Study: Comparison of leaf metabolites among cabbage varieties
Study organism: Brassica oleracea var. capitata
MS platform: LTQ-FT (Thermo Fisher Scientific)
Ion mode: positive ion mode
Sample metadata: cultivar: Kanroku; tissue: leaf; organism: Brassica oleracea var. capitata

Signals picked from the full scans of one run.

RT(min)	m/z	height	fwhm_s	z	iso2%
19.33	310.170	1.2e4	10	-	-
19.33	610.306	7.5e3	89	-	-
19.36	310.158	3.9e4	9	-	-
19.36	404.151	2.3e4	16	-	-
19.36	404.144	1.5e4	9	-	-
19.39	381.035	2.5e4	84	-	-
19.39	308.000	1.1e4	45	-	-
19.39	324.207	8.8e3	26	-	-
19.39	404.227	8.3e3	16	-	-
19.39	1124.600	5.3e3	22	-	-
19.42	515.223	2.4e4	11	-	-
19.42	143.118	6.5e3	56	-	-
19.47	387.198	2.6e4	11	-	-
19.47	387.191	2.2e4	9	-	-
19.47	224.185	1.6e4	9	-	-
19.51	142.097	9.2e3	35	-	-
19.54	199.029	1.2e4	80	-	-
19.54	612.289	9.9e3	80	-	-
19.54	811.876	7.3e3	47	-	-
19.58	904.307	4.0e4	13	-	-
19.58	223.532	6.8e3	17	-	-
19.64	469.353	4.7e4	88	-	-
19.64	198.185	1.6e4	17	-	-
19.64	207.159	9.8e3	39	-	-
19.64	818.397	8.0e3	17	-	-
19.64	376.021	4.8e3	15	-	-
19.69	235.183	4.1e4	9	-	-
19.69	610.273	1.5e4	77	-	-
19.69	380.039	1.3e4	19	-	-
19.69	1104.704	7.7e3	24	-	-
19.73	249.206	1.6e4	15	-	-
19.73	810.954	6.3e3	69	-	-
19.76	376.042	3.6e4	45	-	-
19.83	469.339	6.3e3	30	-	-
19.86	378.039	4.3e4	118	-	-
19.86	224.185	1.7e4	22	-	-
19.86	391.284	9.9e3	48	-	-
19.86	195.087	9.0e3	33	-	-
19.86	611.262	6.6e3	13	-	-
19.91	556.105	2.7e4	21	-	-
19.91	812.418	1.1e4	88	-	-
19.95	266.232	4.1e4	24	-	-
19.95	377.046	7.1e3	57	-	-
19.98	876.259	4.9e4	8	-	-
19.98	811.401	2.9e4	46	-	-
19.98	382.029	2.0e4	30	-	-
19.98	541.280	1.9e4	45	-	-
19.98	819.415	7.1e3	21	-	-
19.98	1101.736	6.6e3	20	-	-
20.02	470.356	2.4e4	77	-	-
20.02	224.185	1.5e4	8	-	-
20.02	810.453	9.9e3	68	-	-
20.02	1118.793	6.1e3	13	-	-
20.02	818.370	5.8e3	17	-	-
20.09	726.360	1.3e4	58	-	-
20.09	379.029	1.0e4	124	-	-
20.14	540.593	7.7e3	60	-	-
20.14	607.264	7.0e3	13	-	-
20.17	444.201	4.9e4	8	-	-
20.20	381.035	2.3e4	28	-	-
20.20	376.022	4.8e3	15	-	-
20.23	834.407	9.9e3	17	-	-
20.23	818.395	6.2e3	17	-	-
20.27	224.185	1.6e4	22	-	-
20.27	223.529	8.6e3	57	-	-
20.30	308.000	9.5e3	17	-	-
20.35	811.876	7.8e3	57	-	-
20.39	294.264	1.2e4	47	-	-
20.39	324.207	8.2e3	47	-	-
20.42	531.170	1.5e4	8	-	-
20.42	143.118	7.9e3	33	-	-
20.42	611.263	5.2e3	13	-	-
20.46	341.131	2.3e4	8	-	-
20.49	496.105	3.8e4	9	-	-
20.49	251.083	3.1e4	8	-	-
20.49	811.902	1.2e4	107	-	-
20.49	1118.764	8.0e3	32	-	-
20.52	513.132	1.4e4	7	-	-
20.52	266.235	6.8e3	16	-	-
20.57	1148.757	9.6e3	11	-	-
20.57	239.212	8.8e3	58	-	-
20.60	249.206	1.7e4	34	-	-
20.64	506.238	2.0e4	8	-	-
20.64	640.286	7.5e3	26	-	-
20.64	376.019	5.6e3	24	-	-
20.67	551.853	1.6e4	85	-	-
20.67	142.097	1.2e4	64	-	-
20.67	812.417	1.0e4	15	-	-
20.67	819.414	8.1e3	16	-	-
20.67	811.439	7.8e3	68	-	-
20.70	376.042	3.7e4	66	-	-
20.70	378.040	3.7e4	13	1	-
20.70	418.021	2.2e4	7	-	-
20.70	224.185	1.4e4	24	-	-
20.70	391.284	9.0e3	57	-	-
20.74	543.127	3.1e4	11	-	-
20.74	541.281	1.9e4	30	-	-
20.74	195.087	8.3e3	22	-	-
20.74	1101.765	6.1e3	51	-	-
20.79	309.997	9.4e3	9	-	-
